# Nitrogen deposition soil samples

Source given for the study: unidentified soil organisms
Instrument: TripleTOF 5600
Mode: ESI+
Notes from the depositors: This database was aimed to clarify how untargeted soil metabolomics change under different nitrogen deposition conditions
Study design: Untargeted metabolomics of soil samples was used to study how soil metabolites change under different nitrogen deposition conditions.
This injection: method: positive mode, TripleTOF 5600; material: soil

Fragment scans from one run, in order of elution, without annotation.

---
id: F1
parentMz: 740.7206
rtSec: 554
x: [681.649, 663.636, 645.627, 381.381, 364.357]
int: [86, 30, 100, 29, 8]

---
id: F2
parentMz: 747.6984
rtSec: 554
x: [702.618, 684.609, 666.600, 665.601, 402.355, 401.353, 385.329, 384.328]
int: [53, 24, 100, 9, 19, 18, 28, 20]

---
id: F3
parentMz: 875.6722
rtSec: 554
x: [875.661, 681.648, 666.605, 663.635, 645.627, 385.328, 384.327, 381.380, 364.350, 195.037]
int: [27, 100, 9, 29, 76, 10, 10, 14, 3, 17]

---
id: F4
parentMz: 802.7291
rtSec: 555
x: [802.731, 757.561, 757.512, 756.536, 754.527, 752.530, 731.566, 703.621, 703.603, 702.616, 701.646, 701.615, 701.565, 685.604, 683.604, 681.646, 667.605, 667.573, 666.602, 665.593, 663.646, 645.623, 587.476, 402.355, 401.352, 385.321, 384.330, 102.128]
int: [68, 11, 5, 13, 6, 7, 6, 11, 7, 10, 5, 22, 5, 12, 13, 20, 41, 11, 24, 40, 5, 20, 7, 11, 6, 5, 5, 100]

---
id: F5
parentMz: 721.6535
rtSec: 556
x: [704.621, 686.616, 668.604, 666.600, 404.361, 403.357, 402.355, 387.334, 386.331, 385.328, 384.326]
int: [56, 20, 100, 10, 7, 15, 13, 9, 18, 15, 6]

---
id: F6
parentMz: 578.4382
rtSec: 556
x: [561.389, 560.434, 543.461, 543.407, 525.442, 406.353, 337.281, 337.267, 288.230, 281.174, 280.259, 263.238, 207.137, 184.088, 171.113, 161.126, 159.120, 149.133, 147.116, 135.114, 129.072, 123.114, 109.101, 107.087, 100.114, 95.087, 81.071, 79.056]
int: [11, 28, 7, 100, 19, 5, 15, 15, 8, 14, 4, 4, 6, 3, 6, 6, 3, 4, 9, 4, 3, 4, 6, 3, 3, 4, 5, 4]

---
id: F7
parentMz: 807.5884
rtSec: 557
x: [807.582, 790.635, 789.613, 789.511, 772.595, 772.550, 754.590, 702.647, 702.628, 694.531, 694.503, 666.613, 595.429, 577.430, 547.464, 498.323, 478.363, 409.341, 399.278, 399.256, 395.180, 385.240, 384.341, 367.228, 310.274, 282.279, 268.158, 72.082]
int: [100, 3, 6, 5, 4, 3, 8, 4, 4, 3, 18, 4, 6, 17, 7, 41, 11, 8, 3, 3, 3, 4, 3, 3, 8, 4, 3, 5]

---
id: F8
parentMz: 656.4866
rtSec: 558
x: [621.515, 621.446, 603.518, 603.453, 373.188, 373.173, 331.156, 313.272, 313.142, 310.311, 310.299, 293.285, 285.308, 284.293, 207.102, 181.088, 173.091, 163.147, 163.075, 147.080, 137.132, 135.121, 133.066, 131.057, 121.097, 111.121, 95.088, 83.088]
int: [9, 7, 8, 6, 5, 8, 11, 5, 7, 7, 7, 6, 4, 100, 7, 14, 6, 8, 16, 22, 6, 13, 23, 5, 5, 6, 7, 5]

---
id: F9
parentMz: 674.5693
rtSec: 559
x: [639.577, 461.329, 413.307, 391.281, 355.303, 279.159, 261.148, 167.033, 149.023, 147.079, 121.035, 113.134, 71.086, 57.074]
int: [21, 9, 4, 82, 4, 14, 18, 38, 100, 5, 5, 11, 10, 4]

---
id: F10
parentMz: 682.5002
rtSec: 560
x: [664.644, 646.629, 382.386, 381.387, 365.359, 364.352, 310.307, 100.112]
int: [22, 100, 25, 8, 7, 7, 4, 4]

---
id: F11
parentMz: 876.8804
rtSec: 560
x: [646.683, 646.624, 593.629, 593.604, 593.583, 567.591, 567.561, 382.397, 381.406, 381.380, 365.367, 310.306, 293.284, 284.295]
int: [3, 29, 3, 24, 10, 10, 4, 18, 4, 20, 10, 59, 9, 100]

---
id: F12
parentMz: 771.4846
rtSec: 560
x: [771.480, 739.384, 736.557, 736.532, 609.427, 462.373, 462.328, 461.245, 381.295, 379.321, 332.319, 332.297, 310.317, 187.151, 121.098]
int: [100, 5, 2, 1, 11, 3, 2, 3, 1, 2, 3, 12, 5, 1, 1]

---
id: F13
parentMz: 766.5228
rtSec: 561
x: [766.528, 748.523, 666.598, 569.444, 551.430, 533.423, 439.378, 407.383, 389.370, 379.388, 310.307, 293.284, 284.294, 275.271, 88.076]
int: [9, 5, 6, 13, 12, 4, 3, 17, 4, 15, 10, 5, 100, 3, 4]

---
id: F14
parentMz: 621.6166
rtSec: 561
x: [312.316, 311.313, 310.311, 295.290, 294.288, 293.286, 277.279, 276.276, 275.273, 97.102, 83.087]
int: [35, 100, 29, 6, 12, 4, 4, 8, 5, 3, 3]

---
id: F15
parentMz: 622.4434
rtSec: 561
x: [313.319, 312.317, 311.314, 310.310, 296.299, 295.290, 294.287, 293.284, 277.279, 276.277, 275.273, 149.133, 136.121, 135.118, 97.102, 95.087, 83.086, 81.072, 69.073]
int: [36, 100, 79, 37, 6, 13, 13, 11, 9, 12, 9, 3, 3, 4, 5, 3, 5, 3, 3]

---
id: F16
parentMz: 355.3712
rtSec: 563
x: [131.087, 117.069, 89.060, 46.068]
int: [17, 16, 5, 100]

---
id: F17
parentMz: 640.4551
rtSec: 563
x: [622.476, 605.519, 605.467, 587.471, 339.323, 339.291, 332.292, 310.311, 310.277, 293.286, 284.287, 276.273, 149.132, 133.096, 133.065, 119.088, 109.101, 107.053, 105.070, 98.102, 97.104, 81.078, 67.057]
int: [12, 6, 58, 11, 17, 6, 7, 100, 11, 4, 8, 5, 8, 7, 12, 7, 5, 10, 6, 12, 5, 4, 4]

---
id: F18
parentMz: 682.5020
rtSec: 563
x: [665.513, 664.644, 646.630, 382.387, 381.385, 365.362, 364.361, 310.314, 245.187, 100.113]
int: [5, 28, 100, 24, 18, 6, 3, 4, 3, 5]

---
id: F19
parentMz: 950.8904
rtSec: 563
x: [646.676, 646.635, 646.604, 641.582, 382.380, 381.389, 358.304, 332.293]
int: [5, 11, 8, 3, 20, 13, 4, 100]

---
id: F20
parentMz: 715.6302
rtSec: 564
x: [715.625, 697.650, 697.615, 680.528, 679.609, 679.470, 459.286, 415.369, 415.355, 414.344, 401.353, 398.342, 384.336, 384.323, 310.297, 117.072, 105.069]
int: [7, 8, 22, 4, 100, 5, 4, 13, 3, 8, 8, 35, 10, 6, 7, 4, 3]

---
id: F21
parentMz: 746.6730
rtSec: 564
x: [729.675, 728.559, 701.662, 701.613, 693.614, 683.614, 683.587, 665.592, 437.386, 437.330, 419.389, 401.356, 393.350, 384.323, 383.402, 381.393, 367.293, 105.068]
int: [5, 9, 10, 54, 8, 9, 7, 100, 3, 13, 5, 22, 3, 37, 7, 6, 6, 3]

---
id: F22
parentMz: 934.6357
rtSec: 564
x: [934.641, 917.601, 899.612, 899.581, 861.565, 843.536, 805.484, 787.468, 749.443, 749.417, 731.406, 731.373, 693.357, 675.380, 675.356, 675.327, 639.409, 637.328, 637.293, 619.290, 583.351, 581.237, 563.231, 563.211, 527.296, 471.235, 415.173, 219.173]
int: [100, 2, 2, 3, 4, 3, 17, 2, 18, 46, 25, 4, 37, 6, 9, 4, 7, 4, 22, 12, 5, 23, 8, 4, 26, 22, 16, 3]

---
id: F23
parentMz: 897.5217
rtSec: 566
x: [897.535, 880.515, 879.551, 863.486, 862.497, 844.491, 844.459, 826.681, 826.449, 699.498, 699.464, 681.491, 681.456, 645.475, 476.226, 413.317, 370.133, 235.171]
int: [41, 4, 4, 4, 100, 15, 4, 4, 11, 5, 5, 6, 8, 3, 8, 4, 6, 5]

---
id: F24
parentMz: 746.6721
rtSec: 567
x: [746.666, 729.655, 701.617, 693.633, 683.607, 665.596, 429.384, 412.360, 401.349, 384.326]
int: [5, 8, 45, 19, 17, 100, 4, 5, 31, 40]

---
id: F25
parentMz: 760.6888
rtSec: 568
x: [760.693, 725.547, 706.577, 701.607, 683.637, 683.599, 679.559, 665.633, 665.596, 450.354, 433.405, 433.378, 401.354, 384.329, 359.302, 95.090]
int: [13, 3, 3, 43, 6, 21, 4, 15, 100, 3, 4, 4, 32, 31, 6, 3]

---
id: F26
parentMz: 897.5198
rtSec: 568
x: [897.528, 879.687, 862.538, 862.492, 862.457, 844.473, 844.421, 826.472, 826.449, 800.465, 717.496, 699.489, 665.612, 493.355, 475.347, 384.330, 370.141, 317.247, 313.208, 225.146, 194.115, 181.117]
int: [100, 3, 10, 77, 36, 18, 3, 3, 3, 10, 6, 5, 8, 5, 3, 11, 8, 3, 6, 5, 4, 5]

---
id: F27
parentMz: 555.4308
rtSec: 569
x: [555.435, 520.393, 423.367, 351.236, 255.157, 223.062, 207.023, 149.136, 147.069, 135.115, 105.069, 95.090, 93.077, 80.048, 69.072]
int: [100, 31, 52, 32, 12, 5, 5, 7, 9, 7, 7, 2, 3, 6, 5]

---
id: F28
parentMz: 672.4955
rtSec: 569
x: [672.494, 654.561, 654.491, 654.476, 637.550, 637.492, 637.471, 637.446, 619.447, 467.370, 465.343, 423.364, 399.250, 399.229, 395.333, 391.310, 391.279, 381.232, 363.298, 227.125, 181.084, 177.087, 147.117, 123.115, 109.101, 107.049, 97.105, 95.089]
int: [100, 13, 3, 10, 14, 13, 41, 24, 12, 16, 3, 10, 11, 15, 10, 7, 7, 5, 5, 9, 15, 5, 3, 6, 7, 3, 4, 2]

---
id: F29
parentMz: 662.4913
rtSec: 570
x: [644.505, 627.541, 627.461, 627.380, 522.620, 522.594, 353.313, 351.257, 291.186, 277.220, 275.196, 97.029, 95.085]
int: [12, 16, 100, 4, 32, 22, 18, 14, 6, 27, 5, 5, 5]

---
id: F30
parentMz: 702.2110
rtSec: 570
x: [684.613, 667.613, 666.600, 665.602, 445.118, 429.088, 402.356, 401.352, 385.330, 384.327, 371.101, 355.299, 355.072, 341.020, 281.050, 267.000, 223.064]
int: [20, 4, 100, 7, 5, 8, 27, 18, 35, 21, 9, 3, 10, 6, 4, 3, 3]

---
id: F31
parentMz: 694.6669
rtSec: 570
x: [676.547, 658.538, 641.509, 514.431, 423.279, 402.350, 385.334, 381.300, 363.274, 349.340, 310.310, 293.285, 275.271, 240.237, 169.102]
int: [7, 14, 9, 5, 6, 4, 6, 6, 5, 4, 100, 11, 21, 3, 4]

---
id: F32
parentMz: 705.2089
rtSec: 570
x: [670.634, 669.623, 669.600, 668.594, 448.135, 447.132, 447.103, 446.129, 432.080, 431.083, 430.086, 403.360, 374.099, 373.104, 373.091, 372.095, 371.100, 357.065, 356.071, 355.066, 343.019, 342.008, 341.013, 281.046, 267.998, 225.068, 224.068, 73.048]
int: [28, 32, 81, 32, 29, 29, 26, 46, 65, 45, 45, 33, 92, 37, 63, 52, 91, 100, 59, 64, 91, 40, 58, 32, 40, 45, 41, 35]

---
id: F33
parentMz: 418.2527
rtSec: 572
x: [418.252, 401.351, 401.328, 401.223, 401.196, 383.326, 243.176, 201.119, 201.110, 191.102, 149.092, 135.082, 131.089, 129.057, 111.045, 107.050, 101.061, 46.069]
int: [32, 24, 8, 47, 16, 77, 31, 100, 25, 11, 19, 9, 5, 73, 64, 4, 16, 43]

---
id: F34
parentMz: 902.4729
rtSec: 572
x: [902.472, 870.502, 870.439, 867.597, 867.473, 719.363, 687.349, 687.325, 687.312, 572.303, 572.271, 540.254, 515.263, 483.222, 460.331, 432.174, 431.179, 415.158, 415.134, 401.128, 399.106, 189.102, 184.133, 159.093, 157.076, 120.080]
int: [47, 10, 22, 4, 12, 10, 22, 5, 9, 5, 10, 100, 11, 9, 47, 4, 30, 28, 7, 11, 4, 4, 4, 5, 6, 5]

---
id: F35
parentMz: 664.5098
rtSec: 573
x: [647.625, 647.533, 646.649, 646.616, 646.554, 629.525, 629.495, 629.480, 629.465, 611.459, 384.328, 382.381, 381.384, 367.252, 367.242, 337.281, 311.263, 293.214, 149.092, 147.114, 83.084]
int: [28, 9, 24, 14, 14, 23, 54, 19, 100, 18, 4, 11, 5, 7, 21, 51, 15, 67, 9, 5, 3]

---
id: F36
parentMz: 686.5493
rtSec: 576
x: [669.658, 669.611, 668.610, 651.541, 650.557, 633.530, 632.572, 533.395, 493.388, 479.407, 467.376, 423.366, 404.372, 403.376, 402.358, 401.356, 387.340, 386.346, 385.330, 384.328, 356.320, 339.298, 339.284, 229.142, 105.072]
int: [5, 13, 100, 8, 4, 9, 4, 8, 5, 3, 3, 4, 15, 17, 15, 10, 25, 27, 13, 13, 4, 4, 6, 6, 5]

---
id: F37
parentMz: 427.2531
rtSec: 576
x: [427.248, 409.375, 409.352, 391.341, 357.241, 329.134, 261.083, 261.073, 247.061, 194.990, 180.976, 178.999, 176.983, 164.985, 162.970, 149.129, 147.111, 109.105, 83.088, 81.070]
int: [72, 10, 5, 14, 6, 6, 4, 8, 41, 3, 3, 100, 5, 59, 4, 3, 4, 3, 6, 4]

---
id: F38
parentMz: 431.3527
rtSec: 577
x: [415.152, 413.353, 247.170, 179.004, 164.981, 119.090, 107.051, 85.102, 81.073, 71.089]
int: [62, 100, 24, 40, 19, 62, 8, 7, 41, 6]

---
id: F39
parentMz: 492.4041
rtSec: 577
x: [457.202, 339.159, 325.154, 325.145, 307.132, 295.134, 293.115, 275.108, 267.102, 265.124, 221.096, 207.114, 195.083, 189.091, 171.085, 163.077, 159.085, 147.082, 145.067, 133.066, 131.049, 129.072, 128.060, 121.069, 119.052, 115.059, 107.049, 105.070]
int: [12, 8, 25, 22, 12, 20, 12, 7, 17, 7, 6, 26, 8, 19, 26, 100, 28, 12, 55, 54, 6, 9, 6, 28, 7, 9, 47, 43]

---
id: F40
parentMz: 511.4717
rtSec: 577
x: [475.476, 475.447, 457.435, 439.434, 419.383, 229.150, 207.105, 163.076, 145.063, 133.099, 133.068, 121.099, 109.099, 95.085]
int: [15, 100, 22, 11, 9, 3, 3, 5, 4, 3, 3, 5, 5, 4]

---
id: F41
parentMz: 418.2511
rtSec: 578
x: [401.233, 401.216, 201.117, 201.106, 191.105, 129.064, 129.056, 111.045, 101.060, 83.048, 80.053, 46.068]
int: [22, 62, 100, 49, 5, 8, 61, 59, 29, 10, 10, 20]

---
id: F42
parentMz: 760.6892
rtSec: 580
x: [760.682, 742.610, 701.634, 701.608, 683.640, 683.607, 683.581, 665.597, 401.354, 384.327, 367.311, 367.296, 355.299, 353.281, 337.281, 145.102, 131.085, 105.070]
int: [6, 7, 15, 25, 4, 16, 7, 100, 39, 78, 3, 4, 11, 4, 3, 4, 4, 4]

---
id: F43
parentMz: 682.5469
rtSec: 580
x: [665.521, 664.641, 646.629, 449.372, 382.388, 381.383, 365.361, 364.355, 217.154, 100.114]
int: [8, 29, 100, 3, 21, 15, 6, 4, 4, 4]

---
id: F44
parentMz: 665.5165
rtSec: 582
x: [665.523, 647.644, 630.528, 630.498, 630.464, 629.514, 612.484, 449.390, 449.360, 423.364, 421.380, 401.354, 401.332, 384.326, 383.397, 381.378, 367.301, 366.391, 364.360, 355.312, 338.279, 311.263, 276.205, 275.205, 217.153, 131.084, 100.113, 86.098]
int: [17, 100, 6, 13, 8, 6, 10, 3, 3, 5, 6, 20, 3, 24, 17, 16, 4, 4, 7, 3, 3, 4, 4, 3, 11, 6, 8, 3]

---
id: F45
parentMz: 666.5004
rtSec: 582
x: [666.500, 649.487, 648.639, 648.567, 648.482, 631.516, 631.499, 631.458, 630.562, 450.381, 425.318, 423.361, 402.356, 401.367, 385.334, 384.404, 384.338, 383.402, 381.387, 379.003, 369.258, 365.360, 356.303, 336.961, 294.920, 177.061, 121.104, 100.116]
int: [16, 12, 100, 9, 4, 10, 17, 22, 4, 14, 7, 35, 10, 13, 26, 20, 18, 20, 11, 6, 3, 8, 6, 3, 4, 7, 4, 3]

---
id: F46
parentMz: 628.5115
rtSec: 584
x: [611.450, 610.554, 610.508, 593.497, 593.467, 592.537, 592.505, 575.486, 575.476, 431.335, 423.359, 407.378, 407.357, 405.328, 251.198, 231.214, 217.199, 203.179, 187.096, 161.133, 147.113, 123.122, 121.103, 107.088, 97.101, 95.084, 81.073]
int: [29, 29, 17, 11, 10, 6, 8, 9, 4, 5, 100, 13, 21, 3, 4, 10, 6, 9, 3, 8, 5, 3, 3, 6, 4, 10, 5]

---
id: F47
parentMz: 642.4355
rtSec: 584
x: [642.430, 625.415, 624.554, 607.512, 607.456, 607.372, 589.481, 579.506, 519.339, 505.342, 491.424, 477.395, 385.290, 385.270, 339.290, 313.273, 277.225, 129.055, 119.050, 111.046, 105.071, 103.056]
int: [10, 100, 5, 10, 11, 5, 14, 6, 7, 14, 3, 6, 5, 6, 4, 7, 4, 3, 5, 4, 71, 4]

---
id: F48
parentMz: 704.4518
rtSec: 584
x: [687.632, 687.509, 686.644, 686.618, 686.597, 669.628, 669.471, 668.603, 651.613, 651.572, 625.427, 625.402, 404.353, 403.387, 403.366, 402.358, 401.351, 388.335, 387.336, 387.317, 386.331, 385.334, 385.311, 384.328, 367.350, 105.069, 80.051]
int: [6, 6, 6, 12, 4, 21, 6, 100, 4, 6, 7, 12, 14, 3, 7, 9, 13, 3, 9, 3, 24, 16, 6, 10, 4, 9, 30]

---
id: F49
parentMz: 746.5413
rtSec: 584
x: [729.638, 701.617, 701.570, 693.643, 683.605, 665.652, 665.600, 584.481, 566.475, 401.352, 384.326]
int: [5, 43, 3, 9, 14, 3, 100, 19, 21, 35, 39]

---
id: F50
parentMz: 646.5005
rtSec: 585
x: [646.493, 629.495, 629.473, 611.537, 611.464, 610.455, 593.509, 441.368, 423.380, 423.360, 411.371, 397.338, 395.362, 382.396, 373.218, 349.238, 347.314, 341.304, 337.285, 337.271, 335.259, 330.279, 277.216, 275.205, 219.177, 149.133, 109.101, 81.072]
int: [100, 4, 4, 13, 57, 3, 4, 3, 3, 3, 2, 2, 4, 2, 2, 4, 3, 4, 3, 13, 10, 11, 3, 8, 5, 3, 2, 3]

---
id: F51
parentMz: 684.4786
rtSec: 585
x: [667.623, 667.545, 667.455, 666.652, 666.593, 666.550, 649.496, 648.630, 648.539, 646.645, 646.620, 631.457, 539.372, 425.372, 402.356, 401.351, 385.329, 384.323, 383.389, 383.375, 382.389, 381.381, 365.363, 355.298, 353.270, 293.209, 275.197, 105.070]
int: [6, 7, 7, 22, 100, 17, 10, 82, 20, 8, 9, 6, 5, 7, 23, 13, 26, 13, 12, 7, 16, 9, 5, 7, 9, 7, 6, 8]
